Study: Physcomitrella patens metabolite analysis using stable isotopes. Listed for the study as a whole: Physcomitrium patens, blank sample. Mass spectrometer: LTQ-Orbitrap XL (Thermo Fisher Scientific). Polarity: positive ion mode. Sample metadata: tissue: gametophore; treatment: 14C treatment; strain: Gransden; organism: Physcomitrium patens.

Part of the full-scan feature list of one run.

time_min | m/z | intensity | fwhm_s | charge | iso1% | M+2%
15.32 | 196.153 | 4.8e6 | 8 | - | - | -
15.42 | 171.664 | 3.8e7 | 5 | - | - | -
15.42 | 172.668 | 1.1e7 | 6 | 1 | 16 | -
15.44 | 170.160 | 1.5e8 | 12 | 1 | 16 | 16
15.44 | 170.661 | 1.0e8 | 6 | 2 | 23 | -
15.44 | 339.312 | 8.6e7 | 12 | - | - | -
15.44 | 171.163 | 7.3e7 | 9 | - | - | -
15.44 | 340.315 | 5.8e7 | 12 | - | - | -
15.44 | 341.318 | 4.0e7 | 12 | - | - | -
15.44 | 342.322 | 2.4e7 | 12 | - | - | -
15.44 | 343.325 | 1.3e7 | 12 | - | - | -
15.44 | 344.329 | 6.0e6 | 12 | - | - | -
15.44 | 345.332 | 2.5e6 | 12 | 1 | 34 | 19
15.44 | 392.101 | 1.3e6 | 12 | - | - | -
15.44 | 280.238 | 1.2e6 | 13 | - | - | -
15.47 | 393.104 | 1.2e6 | 12 | - | - | -
15.49 | 170.162 | 2.1e6 | 7 | 1 | 14 | 36
15.49 | 252.207 | 1.6e6 | 13 | - | - | -
15.49 | 170.157 | 1.5e6 | 15 | - | - | -
15.49 | 210.160 | 1.1e6 | 9 | - | - | -
15.54 | 317.225 | 1.1e6 | 9 | - | - | -
15.56 | 171.163 | 5.3e7 | 7 | 1 | 1 | -
15.56 | 317.727 | 1.3e6 | 7 | - | - | -
15.56 | 318.229 | 1.2e6 | 10 | 2 | 57 | -
15.59 | 196.654 | 1.2e6 | 6 | - | - | -
15.66 | 195.651 | 1.5e7 | 8 | - | - | -
15.66 | 196.153 | 9.5e6 | 8 | - | - | -
15.66 | 389.291 | 4.5e6 | 8 | - | - | -
15.66 | 197.156 | 3.3e6 | 6 | - | - | -
15.66 | 390.295 | 2.7e6 | 8 | - | - | -
15.66 | 197.658 | 1.9e6 | 6 | - | - | -
15.66 | 391.298 | 1.7e6 | 8 | - | - | -
15.76 | 170.160 | 5.3e7 | 8 | 1 | 1 | 20
15.76 | 170.661 | 3.8e7 | 9 | - | - | -
15.92 | 754.288 | 1.8e6 | 15 | 1 | 66 | 52
16.02 | 392.101 | 3.0e7 | 10 | - | - | -
16.02 | 393.104 | 2.9e7 | 10 | - | - | -
16.02 | 394.107 | 1.6e7 | 10 | 1 | 42 | 15
16.02 | 395.101 | 1.2e6 | 9 | - | - | -
16.07 | 181.649 | 3.5e6 | 5 | 1 | 15 | 7
16.07 | 182.151 | 2.3e6 | 6 | 2 | 23 | -
16.09 | 180.144 | 2.3e7 | 6 | - | - | -
16.09 | 180.646 | 1.1e7 | 6 | - | - | -
16.14 | 180.646 | 1.7e7 | 8 | - | - | -
16.14 | 182.151 | 3.5e6 | 8 | - | - | -
16.14 | 182.652 | 1.7e6 | 9 | - | - | -
16.17 | 332.134 | 1.1e6 | 8 | - | - | -
16.19 | 399.159 | 1.4e6 | 11 | - | - | -
16.19 | 400.163 | 1.0e6 | 11 | - | - | -
16.22 | 398.156 | 1.4e6 | 11 | - | - | -
16.32 | 181.147 | 2.3e7 | 5 | 1 | 0 | 9
16.35 | 180.144 | 7.1e7 | 8 | - | - | -
16.35 | 180.645 | 4.2e7 | 8 | 1 | 1 | 10
16.35 | 359.280 | 2.4e7 | 9 | - | - | -
16.35 | 181.649 | 1.6e7 | 9 | 1 | 1 | 7
16.35 | 360.284 | 1.4e7 | 9 | - | - | -
16.35 | 361.287 | 8.5e6 | 9 | - | - | -
16.35 | 182.151 | 8.4e6 | 6 | 1 | 1 | 6
16.35 | 362.291 | 5.0e6 | 9 | - | - | -
16.35 | 363.294 | 2.9e6 | 9 | - | - | -
16.35 | 364.297 | 1.5e6 | 9 | - | - | -
16.50 | 180.646 | 5.9e6 | 8 | - | - | -
16.58 | 476.188 | 3.0e6 | 15 | 1 | 44 | 24
16.85 | 342.176 | 1.4e6 | 13 | - | - | -
16.92 | 414.145 | 1.2e6 | 12 | - | - | -
16.95 | 413.142 | 1.4e6 | 12 | - | - | -
17.01 | 367.124 | 1.1e6 | 30 | - | - | -
17.06 | 261.144 | 1.1e7 | 9 | - | - | -
17.06 | 262.148 | 1.1e7 | 9 | - | - | -
17.06 | 263.151 | 6.5e6 | 9 | - | - | -
17.06 | 264.154 | 2.7e6 | 9 | - | - | -
17.13 | 196.130 | 2.1e6 | 7 | 2 | 40 | -
17.13 | 197.133 | 1.3e6 | 6 | 2 | 33 | -
17.16 | 180.144 | 2.6e6 | 7 | - | - | -
17.16 | 180.646 | 1.9e6 | 7 | - | - | -
17.16 | 181.147 | 1.3e6 | 7 | 1 | 15 | 10
17.16 | 359.281 | 1.2e6 | 7 | - | - | -
17.18 | 187.653 | 1.2e7 | 4 | - | - | -
17.20 | 190.162 | 1.4e6 | 6 | 1 | 19 | -
17.26 | 189.660 | 2.7e6 | 9 | - | - | -
17.28 | 343.102 | 1.3e6 | 9 | - | - | -
17.28 | 344.106 | 1.2e6 | 9 | - | - | -
17.31 | 187.147 | 1.3e6 | 9 | 2 | 25 | -
17.33 | 373.296 | 3.1e7 | 11 | - | - | -
17.33 | 188.657 | 2.9e7 | 6 | 1 | 1 | 7
17.33 | 374.299 | 2.0e7 | 11 | - | - | -
17.33 | 375.303 | 1.3e7 | 11 | - | - | -
17.33 | 376.306 | 8.4e6 | 11 | - | - | -
17.33 | 377.310 | 4.9e6 | 11 | - | - | -
17.33 | 378.313 | 2.7e6 | 11 | - | - | -
17.33 | 187.155 | 1.5e6 | 6 | 2 | 26 | -
17.33 | 379.316 | 1.3e6 | 11 | - | - | -
17.36 | 187.152 | 9.6e7 | 11 | 1 | 1 | 16
17.36 | 187.653 | 6.3e7 | 11 | 1 | 1 | 14
17.36 | 188.155 | 4.1e7 | 11 | 1 | 1 | 11
17.36 | 191.165 | 1.1e6 | 9 | 2 | 42 | -
17.41 | 170.160 | 2.5e6 | 6 | - | - | -
17.43 | 469.175 | 4.9e6 | 12 | - | - | -
17.43 | 470.178 | 3.9e6 | 12 | - | - | -
17.43 | 468.171 | 3.9e6 | 12 | - | - | -
17.43 | 471.181 | 2.3e6 | 12 | 1 | 47 | 21
17.43 | 170.661 | 1.2e6 | 9 | - | - | -
17.48 | 411.186 | 1.6e6 | 12 | - | - | -
17.48 | 412.190 | 1.4e6 | 12 | - | - | -
17.51 | 294.101 | 1.4e6 | 9 | - | - | -
17.53 | 180.144 | 1.5e6 | 8 | - | - | -
17.56 | 616.280 | 1.6e6 | 10 | - | - | -
17.56 | 615.276 | 1.4e6 | 10 | - | - | -
17.56 | 617.283 | 1.1e6 | 9 | 1 | 56 | -
17.58 | 262.148 | 9.1e6 | 10 | - | - | -
17.58 | 261.145 | 8.6e6 | 10 | - | - | -
17.58 | 263.151 | 6.1e6 | 10 | - | - | -
17.58 | 264.155 | 2.6e6 | 10 | - | - | -
17.58 | 190.077 | 1.2e6 | 6 | - | - | -
17.61 | 205.097 | 7.0e7 | 10 | - | - | -
17.61 | 187.152 | 5.9e7 | 9 | - | - | -
17.61 | 187.653 | 3.6e7 | 6 | - | - | -
17.61 | 373.296 | 2.7e7 | 10 | - | - | -
17.61 | 206.100 | 2.0e7 | 10 | - | - | -
17.61 | 374.300 | 1.6e7 | 10 | - | - | -
17.61 | 188.071 | 1.1e7 | 10 | - | - | -
17.61 | 375.303 | 1.1e7 | 10 | - | - | -
17.61 | 189.158 | 8.9e6 | 7 | - | - | -
17.61 | 207.104 | 7.1e6 | 10 | - | - | -
17.61 | 376.306 | 6.9e6 | 10 | - | - | -
17.61 | 189.660 | 4.9e6 | 7 | - | - | -
17.61 | 377.310 | 3.9e6 | 10 | - | - | -
17.61 | 189.074 | 3.4e6 | 9 | - | - | -
17.61 | 409.187 | 3.4e6 | 7 | - | - | -
17.61 | 208.107 | 3.1e6 | 9 | - | - | -
17.61 | 378.313 | 2.1e6 | 10 | - | - | -
17.61 | 410.190 | 2.0e6 | 7 | - | - | -
17.61 | 209.111 | 1.4e6 | 10 | - | - | -
17.63 | 190.162 | 2.5e6 | 9 | 1 | 22 | -
17.66 | 187.653 | 3.0e7 | 8 | - | - | -
17.66 | 555.219 | 1.1e6 | 9 | - | - | -
17.81 | 323.196 | 2.2e6 | 10 | - | - | -
17.81 | 324.200 | 1.3e6 | 10 | - | - | -
17.84 | 187.653 | 4.4e6 | 10 | - | - | -
17.84 | 199.649 | 2.8e6 | 8 | 1 | 7 | 9
17.84 | 214.655 | 1.5e6 | 8 | - | - | -
17.84 | 200.151 | 1.3e6 | 8 | 2 | 16 | -
18.07 | 316.212 | 1.3e6 | 12 | 1 | 15 | -
18.17 | 462.161 | 1.1e6 | 15 | - | - | -
18.28 | 294.101 | 1.4e6 | 8 | - | - | -
18.51 | 275.197 | 9.9e6 | 10 | - | - | -
18.51 | 276.200 | 6.8e6 | 10 | - | - | -
18.51 | 277.203 | 3.7e6 | 10 | - | - | -
18.51 | 278.207 | 1.8e6 | 10 | - | - | -
18.53 | 296.132 | 7.7e6 | 8 | - | - | -
18.53 | 295.129 | 7.2e6 | 8 | - | - | -
18.53 | 297.135 | 5.0e6 | 8 | - | - | -
18.53 | 298.139 | 2.5e6 | 8 | - | - | -
18.53 | 299.142 | 1.1e6 | 8 | - | - | -
18.63 | 411.186 | 4.6e6 | 11 | - | - | -
18.63 | 412.189 | 4.2e6 | 11 | - | - | -
18.63 | 413.193 | 2.2e6 | 11 | 1 | 40 | 15
18.65 | 390.140 | 1.6e6 | 18 | - | - | -
18.79 | 206.657 | 2.5e7 | 6 | - | - | -
18.84 | 207.159 | 1.7e7 | 7 | - | - | -
18.84 | 207.660 | 1.1e7 | 9 | - | - | -
18.84 | 208.162 | 8.6e6 | 7 | - | - | -
18.84 | 412.307 | 5.6e6 | 9 | - | - | -
18.84 | 208.664 | 5.1e6 | 9 | - | - | -
18.84 | 413.311 | 3.4e6 | 7 | - | - | -
18.84 | 209.165 | 3.0e6 | 9 | 1 | 16 | 6
18.84 | 414.314 | 2.1e6 | 9 | - | - | -
18.84 | 209.667 | 1.6e6 | 7 | 2 | 29 | -
18.84 | 415.317 | 1.5e6 | 9 | - | - | -
18.86 | 187.653 | 1.6e6 | 6 | 2 | 29 | -
18.86 | 373.296 | 1.1e6 | 8 | - | - | -
18.89 | 378.649 | 5.1e6 | 6 | 2 | 71 | -
18.89 | 187.152 | 2.7e6 | 8 | - | - | -
18.89 | 738.281 | 1.4e6 | 11 | 1 | 68 | 40
18.91 | 155.154 | 1.3e6 | 6 | - | - | -
19.00 | 229.155 | 4.1e6 | 8 | - | - | -
19.00 | 230.158 | 1.9e6 | 8 | - | - | -
19.02 | 155.154 | 2.2e7 | 11 | 1 | 0 | -
19.02 | 296.161 | 4.6e6 | 8 | - | - | -
19.02 | 386.647 | 3.9e6 | 10 | 2 | 70 | -
19.02 | 297.164 | 3.2e6 | 8 | - | - | -
19.02 | 298.167 | 1.9e6 | 8 | - | - | -
19.05 | 206.657 | 7.0e6 | 6 | - | - | -
19.05 | 156.158 | 2.0e6 | 11 | 1 | 4 | -
19.07 | 155.154 | 1.7e7 | 8 | 1 | 0 | 1
19.07 | 207.159 | 4.5e6 | 10 | - | - | -
19.07 | 369.644 | 3.2e6 | 10 | 2 | 66 | -
19.07 | 208.162 | 2.2e6 | 10 | - | - | -
19.07 | 208.664 | 1.4e6 | 10 | - | - | -
19.10 | 337.212 | 1.7e6 | 10 | - | - | -
19.10 | 338.216 | 1.1e6 | 10 | - | - | -
19.18 | 187.152 | 1.6e6 | 7 | - | - | -
19.24 | 316.212 | 1.5e6 | 10 | 1 | 15 | -
19.30 | 378.649 | 6.1e6 | 11 | 2 | 74 | -
19.35 | 756.291 | 4.2e6 | 20 | - | - | -
19.35 | 757.294 | 3.2e6 | 20 | 1 | 65 | 46
19.50 | 273.217 | 4.0e6 | 9 | - | - | -
19.50 | 274.221 | 2.9e6 | 9 | - | - | -
19.50 | 275.224 | 1.7e6 | 9 | - | - | -
19.50 | 130.159 | 1.1e6 | 8 | 1 | 9 | -
19.74 | 334.140 | 4.4e6 | 9 | - | - | -
19.74 | 335.143 | 4.1e6 | 9 | - | - | -
19.74 | 336.146 | 2.9e6 | 9 | - | - | -
19.74 | 337.150 | 1.7e6 | 9 | - | - | -
19.96 | 378.202 | 1.6e6 | 10 | - | - | -
19.96 | 532.138 | 1.3e6 | 10 | - | - | -
19.96 | 533.141 | 1.1e6 | 11 | - | - | -
19.98 | 378.649 | 3.5e6 | 9 | 2 | 74 | -
20.03 | 273.217 | 1.0e8 | 9 | - | - | -
20.03 | 274.220 | 8.6e7 | 9 | - | - | -
20.03 | 275.224 | 5.7e7 | 9 | - | - | -
20.03 | 276.227 | 3.1e7 | 9 | - | - | -
20.03 | 277.231 | 1.3e7 | 9 | - | - | -
20.03 | 278.234 | 5.1e6 | 9 | 1 | 32 | 11
20.03 | 547.434 | 1.4e6 | 7 | - | - | -
20.03 | 546.431 | 1.4e6 | 7 | - | - | -
20.03 | 548.437 | 1.2e6 | 7 | - | - | -
20.08 | 539.217 | 1.2e6 | 9 | - | - | -
20.08 | 538.213 | 1.1e6 | 10 | - | - | -
20.18 | 260.205 | 1.0e6 | 8 | - | - | -
20.23 | 756.291 | 3.6e6 | 24 | - | - | -
20.23 | 757.294 | 2.9e6 | 23 | 1 | 63 | 48
20.36 | 383.164 | 1.0e7 | 9 | - | - | -
20.36 | 382.161 | 1.0e7 | 9 | - | - | -
20.36 | 384.167 | 7.9e6 | 9 | - | - | -
20.36 | 385.171 | 4.6e6 | 9 | - | - | -
20.36 | 386.174 | 2.2e6 | 9 | - | - | -
20.36 | 387.178 | 1.1e6 | 9 | - | - | -
20.44 | 400.124 | 1.1e6 | 10 | - | - | -
20.53 | 436.172 | 2.0e6 | 10 | - | - | -
20.53 | 437.175 | 1.6e6 | 10 | - | - | -
20.53 | 438.178 | 1.1e6 | 10 | - | - | -
20.56 | 147.138 | 2.8e6 | 7 | 1 | 9 | -
20.56 | 309.191 | 1.9e6 | 9 | - | - | -
20.56 | 310.194 | 1.2e6 | 9 | - | - | -
20.59 | 390.140 | 2.5e6 | 9 | - | - | -
20.59 | 391.143 | 1.3e6 | 9 | 1 | 34 | 12
20.65 | 306.193 | 3.2e6 | 9 | - | - | -
20.65 | 305.189 | 3.0e6 | 9 | - | - | -
20.65 | 274.221 | 2.8e6 | 9 | - | - | -
20.65 | 273.217 | 2.4e6 | 9 | - | - | -
20.65 | 307.196 | 2.2e6 | 9 | - | - | -
20.65 | 275.224 | 2.0e6 | 9 | - | - | -
20.65 | 308.199 | 1.1e6 | 9 | - | - | -
20.65 | 276.227 | 1.1e6 | 9 | - | - | -
20.88 | 291.246 | 3.1e6 | 9 | - | - | -
20.91 | 287.233 | 3.0e7 | 9 | - | - | -
20.91 | 288.236 | 2.1e7 | 9 | - | - | -
20.91 | 289.240 | 1.4e7 | 9 | - | - | -
20.91 | 290.243 | 6.9e6 | 9 | - | - | -
20.91 | 292.250 | 1.3e6 | 9 | - | - | -
20.91 | 332.153 | 1.1e6 | 9 | - | - | -
20.93 | 307.202 | 3.6e6 | 9 | - | - | -
20.93 | 308.205 | 2.1e6 | 9 | - | - | -
20.93 | 309.208 | 1.1e6 | 9 | - | - | -
20.96 | 375.165 | 1.8e6 | 9 | - | - | -
20.96 | 393.176 | 1.8e6 | 9 | 1 | 43 | 17
20.96 | 410.202 | 1.6e6 | 9 | - | - | -
21.12 | 392.218 | 6.8e6 | 8 | - | - | -
21.12 | 393.221 | 4.7e6 | 8 | - | - | -
21.12 | 394.225 | 2.6e6 | 8 | - | - | -
21.12 | 395.228 | 1.5e6 | 8 | - | - | -
21.15 | 360.129 | 1.9e6 | 12 | - | - | -
21.15 | 361.132 | 1.6e6 | 12 | - | - | -
21.44 | 287.233 | 2.2e8 | 13 | - | - | -
21.44 | 288.236 | 1.7e8 | 13 | - | - | -
21.44 | 289.239 | 1.1e8 | 13 | - | - | -
21.44 | 290.243 | 5.6e7 | 13 | - | - | -
21.44 | 291.246 | 2.5e7 | 13 | - | - | -
21.44 | 292.250 | 1.0e7 | 13 | - | - | -
21.44 | 574.462 | 5.9e6 | 11 | - | - | -
21.44 | 575.465 | 5.5e6 | 11 | - | - | -
21.44 | 576.469 | 4.6e6 | 11 | - | - | -
21.44 | 573.459 | 3.8e6 | 11 | - | - | -
21.44 | 293.253 | 3.7e6 | 13 | - | - | -
21.44 | 577.472 | 3.1e6 | 11 | 1 | 61 | -
21.44 | 862.695 | 2.4e6 | 9 | 1 | 83 | 59
21.44 | 861.691 | 2.1e6 | 9 | - | - | -
21.44 | 860.688 | 1.5e6 | 9 | - | - | -
21.46 | 294.256 | 1.3e6 | 11 | 1 | 32 | 12
21.48 | 287.238 | 3.3e6 | 9 | - | - | -
21.48 | 287.225 | 2.5e6 | 9 | - | - | -
21.48 | 288.242 | 2.4e6 | 10 | - | - | -
21.48 | 288.228 | 1.6e6 | 14 | - | - | -
21.48 | 289.245 | 1.5e6 | 10 | - | - | -
21.48 | 289.232 | 1.1e6 | 16 | - | - | -
21.65 | 189.127 | 1.2e6 | 7 | - | - | -
21.73 | 360.129 | 5.9e6 | 17 | - | - | -
21.73 | 361.132 | 5.0e6 | 15 | - | - | -
21.73 | 498.117 | 3.6e6 | 12 | - | - | -
21.73 | 592.159 | 3.5e6 | 12 | - | - | -
21.73 | 499.121 | 2.9e6 | 12 | - | - | -
21.73 | 593.162 | 2.9e6 | 12 | - | - | -
21.73 | 480.107 | 2.7e6 | 11 | - | - | -
21.73 | 497.114 | 2.3e6 | 12 | - | - | -
21.73 | 362.136 | 2.2e6 | 15 | 1 | 40 | 14
21.73 | 481.110 | 2.2e6 | 12 | - | - | -
21.73 | 591.156 | 2.0e6 | 12 | - | - | -
21.73 | 252.087 | 1.9e6 | 11 | - | - | -
21.73 | 594.166 | 1.8e6 | 12 | 1 | 52 | 28
21.73 | 500.124 | 1.8e6 | 11 | - | - | -
21.73 | 479.103 | 1.6e6 | 12 | - | - | -
21.73 | 703.228 | 1.5e6 | 15 | - | - | -
21.73 | 686.201 | 1.4e6 | 12 | - | - | -
21.73 | 704.231 | 1.4e6 | 14 | 1 | 63 | 35
21.73 | 482.113 | 1.2e6 | 12 | - | - | -
21.73 | 574.149 | 1.2e6 | 12 | - | - | -
21.73 | 687.204 | 1.2e6 | 12 | 1 | 65 | 38
21.73 | 253.090 | 1.1e6 | 9 | - | - | -
21.73 | 501.127 | 1.1e6 | 11 | 1 | 42 | 22
21.83 | 432.177 | 1.7e6 | 9 | 2 | 77 | -
21.83 | 431.676 | 1.6e6 | 9 | - | - | -
21.86 | 346.212 | 1.0e7 | 8 | - | - | -
21.86 | 347.216 | 5.6e6 | 8 | - | - | -
21.86 | 348.219 | 3.5e6 | 8 | - | - | -
21.86 | 349.223 | 2.0e6 | 9 | - | - | -
21.86 | 350.226 | 1.2e6 | 8 | - | - | -
21.96 | 188.128 | 1.3e6 | 9 | 1 | 11 | -
22.09 | 621.256 | 7.4e6 | 10 | 1 | 64 | -
22.09 | 623.262 | 3.5e6 | 9 | - | - | -
22.09 | 624.266 | 2.5e6 | 9 | - | - | -
22.09 | 625.269 | 1.9e6 | 9 | 1 | 58 | -
22.12 | 426.197 | 2.6e6 | 10 | - | - | -
22.12 | 427.200 | 2.3e6 | 10 | - | - | -
22.12 | 428.204 | 1.2e6 | 10 | 1 | 33 | 18
22.15 | 391.160 | 2.9e6 | 9 | - | - | -
22.15 | 392.163 | 2.5e6 | 9 | - | - | -
22.15 | 393.167 | 1.3e6 | 9 | 1 | 39 | 14
22.15 | 373.150 | 1.2e6 | 11 | - | - | -
22.18 | 364.223 | 1.7e6 | 9 | - | - | -
22.18 | 804.358 | 1.2e6 | 9 | - | - | -
22.18 | 805.361 | 1.2e6 | 9 | 1 | 72 | 43
22.21 | 147.138 | 2.1e6 | 11 | 1 | 8 | -
22.21 | 651.266 | 1.5e6 | 16 | 1 | 56 | 33
22.30 | 321.217 | 5.1e6 | 9 | - | - | -
22.30 | 322.220 | 3.3e6 | 9 | - | - | -
22.30 | 323.224 | 1.8e6 | 9 | - | - | -
22.38 | 395.191 | 1.9e7 | 19 | - | - | -
22.38 | 396.194 | 1.8e7 | 19 | - | - | -
22.38 | 790.378 | 1.7e7 | 11 | - | - | -
22.38 | 791.382 | 1.7e7 | 11 | 1 | 74 | 45
22.38 | 377.180 | 1.5e7 | 11 | - | - | -
22.38 | 378.184 | 1.4e7 | 11 | - | - | -
22.38 | 397.198 | 9.6e6 | 19 | 1 | 39 | 13
22.38 | 789.375 | 8.8e6 | 11 | - | - | -
22.38 | 379.187 | 7.6e6 | 11 | 1 | 37 | 14
22.38 | 808.408 | 3.5e6 | 12 | 1 | 74 | 43
22.38 | 807.405 | 3.4e6 | 12 | - | - | -
22.38 | 359.170 | 1.8e6 | 11 | - | - | -
22.38 | 806.402 | 1.7e6 | 14 | - | - | -
22.38 | 360.173 | 1.5e6 | 11 | - | - | -
22.38 | 1185.566 | 1.4e6 | 9 | 1 | 110 | 86
22.38 | 440.249 | 1.1e6 | 12 | - | - | -
22.38 | 441.252 | 1.1e6 | 12 | 1 | 43 | 20
22.44 | 412.218 | 6.0e6 | 16 | - | - | -
22.44 | 413.221 | 5.5e6 | 16 | - | - | -
22.44 | 414.224 | 2.9e6 | 16 | 1 | 39 | 15
22.63 | 321.217 | 2.8e6 | 10 | - | - | -
22.63 | 322.220 | 1.7e6 | 10 | - | - | -
22.63 | 323.224 | 1.1e6 | 10 | - | - | -
22.69 | 397.197 | 6.2e6 | 9 | 1 | 40 | 15
22.88 | 635.271 | 1.4e6 | 14 | 1 | 51 | -
22.94 | 438.234 | 1.4e6 | 6 | - | - | -
22.94 | 439.237 | 1.3e6 | 6 | - | - | -
22.96 | 393.176 | 7.8e6 | 10 | - | - | -
22.96 | 394.179 | 7.0e6 | 10 | - | - | -
22.96 | 410.202 | 4.2e6 | 10 | - | - | -
22.96 | 411.205 | 3.7e6 | 10 | - | - | -
22.96 | 395.182 | 3.6e6 | 10 | 1 | 33 | 12
22.96 | 412.209 | 1.8e6 | 10 | 1 | 34 | 12
23.04 | 360.228 | 3.0e7 | 9 | - | - | -
23.04 | 361.231 | 2.0e7 | 9 | - | - | -
23.04 | 362.235 | 1.3e7 | 9 | - | - | -
23.04 | 363.238 | 8.2e6 | 9 | - | - | -
23.04 | 364.242 | 4.6e6 | 9 | - | - | -
23.04 | 365.245 | 2.5e6 | 9 | - | - | -
23.04 | 366.248 | 1.4e6 | 8 | - | - | -
23.09 | 651.266 | 5.6e6 | 9 | 1 | 49 | 23
23.17 | 393.175 | 8.0e6 | 8 | - | - | -
23.17 | 394.179 | 7.4e6 | 8 | - | - | -
23.17 | 376.223 | 3.8e6 | 8 | - | - | -
23.17 | 395.182 | 3.5e6 | 8 | 1 | 39 | 13
23.17 | 410.202 | 3.1e6 | 10 | - | - | -
23.17 | 411.205 | 2.9e6 | 10 | - | - | -
23.17 | 377.227 | 2.6e6 | 8 | - | - | -
23.17 | 378.230 | 1.6e6 | 8 | - | - | -
23.17 | 412.209 | 1.4e6 | 10 | 1 | 36 | 14
23.17 | 145.122 | 1.1e6 | 10 | - | - | -
23.26 | 183.185 | 4.9e7 | 11 | 1 | 11 | 1
23.26 | 401.340 | 1.4e6 | 9 | 1 | 25 | 33
23.29 | 184.189 | 6.0e6 | 11 | 1 | 5 | -
23.32 | 395.191 | 4.2e6 | 11 | - | - | -
23.32 | 396.195 | 4.0e6 | 11 | - | - | -
23.32 | 397.198 | 2.3e6 | 11 | 1 | 39 | 14
23.32 | 377.181 | 1.3e6 | 9 | - | - | -
23.32 | 378.184 | 1.3e6 | 9 | - | - | -
23.35 | 1119.479 | 1.6e6 | 11 | 1 | 85 | 56
23.35 | 1119.880 | 1.5e6 | 11 | 1 | 76 | 50
23.35 | 1120.081 | 1.4e6 | 11 | 1 | 76 | 36
23.35 | 1119.078 | 1.2e6 | 12 | - | - | -
